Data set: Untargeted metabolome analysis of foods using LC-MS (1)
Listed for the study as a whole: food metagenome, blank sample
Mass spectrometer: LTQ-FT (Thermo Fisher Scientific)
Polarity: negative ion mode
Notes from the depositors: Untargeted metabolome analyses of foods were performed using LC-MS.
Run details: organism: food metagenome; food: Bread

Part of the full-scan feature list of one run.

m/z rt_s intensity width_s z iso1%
662.840 652 3.4e4 14 - -
1002.779 652 3.3e4 11 - -
760.739 652 3.1e4 17 - -
934.791 652 3.1e4 15 - -
1234.780 652 2.8e4 28 - -
987.204 652 2.5e4 13 - -
1344.747 652 2.0e4 30 - -
460.387 652 1.9e4 32 - -
1000.243 652 1.9e4 20 2 105
918.970 652 1.7e4 13 - -
1107.790 652 1.7e4 14 - -
1225.662 652 1.6e4 17 - -
827.854 652 1.5e4 30 - -
1070.768 652 1.5e4 13 - -
1033.792 652 1.4e4 13 - -
882.777 652 1.3e4 8 - -
727.849 652 1.2e4 11 - -
795.838 652 1.2e4 14 - -
565.607 652 1.2e4 29 - -
851.229 654 3.4e4 14 - -
552.468 654 3.3e4 8 - -
1005.311 654 2.6e4 19 - -
998.195 654 2.5e4 14 - -
919.217 654 2.5e4 14 2 65
841.766 654 2.5e4 19 2 61
1157.174 654 1.8e4 16 - -
885.222 654 1.8e4 19 2 79
1178.127 654 1.7e4 17 - -
782.995 654 1.7e4 9 - -
964.201 654 1.6e4 20 2 81
1055.191 654 1.6e4 22 2 99
706.852 654 1.5e4 24 - -
998.697 654 1.5e4 14 - -
1337.765 654 1.5e4 28 - -
943.748 654 1.5e4 23 - -
1259.156 654 1.5e4 17 2 95
737.737 654 1.1e4 10 - -
862.219 654 1.0e4 14 - -
424.977 655 3.3e4 23 - -
394.620 655 3.1e4 36 - -
688.928 655 3.0e4 14 - -
1208.771 655 2.9e4 28 - -
596.884 655 2.8e4 35 - -
953.210 655 2.7e4 15 - -
817.234 655 2.6e4 17 - -
860.822 655 2.4e4 21 - -
502.245 655 2.4e4 11 - -
1039.805 655 2.0e4 24 - -
804.195 655 1.9e4 10 - -
971.817 655 1.9e4 28 - -
767.354 655 1.9e4 26 - -
801.347 655 1.8e4 26 - -
589.399 655 1.8e4 28 - -
1032.187 655 1.7e4 24 2 65
906.176 655 1.7e4 17 2 56
1314.102 655 1.5e4 8 3 135
1021.196 655 1.5e4 17 - -
1089.186 655 1.4e4 10 - -
828.224 655 1.4e4 15 - -
945.811 655 1.4e4 14 - -
1209.273 655 1.4e4 26 - -
792.836 655 1.3e4 28 - -
479.749 655 1.1e4 26 - -
562.890 655 1.1e4 32 - -
1013.801 655 1.1e4 28 - -
449.382 655 9.0e3 12 - -
1359.432 657 4.3e4 17 1 53
793.361 657 4.2e4 34 - -
824.903 657 3.9e4 14 - -
756.916 657 3.6e4 12 - -
861.349 657 3.3e4 34 - -
620.941 657 3.2e4 17 - -
960.878 657 3.1e4 14 - -
760.238 657 2.9e4 17 - -
1284.746 657 2.3e4 17 - -
460.373 657 2.2e4 14 - -
774.888 657 1.8e4 12 - -
930.207 657 1.8e4 17 - -
987.706 657 1.8e4 15 - -
1378.742 657 1.7e4 17 - -
835.342 657 1.7e4 31 - -
1225.160 657 1.6e4 14 - -
910.815 657 1.6e4 24 - -
953.711 657 1.5e4 19 - -
1427.417 657 1.3e4 16 - -
598.959 657 1.3e4 6 - -
910.862 657 1.3e4 10 - -
960.783 657 1.2e4 30 - -
1141.286 657 1.2e4 6 - -
829.830 657 1.2e4 14 - -
951.662 657 1.1e4 9 - -
1080.834 657 9.7e3 6 - -
1166.793 658 4.5e4 32 1 33
789.206 658 4.3e4 11 - -
1280.111 658 3.5e4 8 - -
1042.151 658 3.4e4 17 - -
1276.761 658 3.2e4 12 - -
892.891 658 3.0e4 14 - -
930.839 658 2.5e4 32 - -
1313.428 658 2.5e4 28 1 84
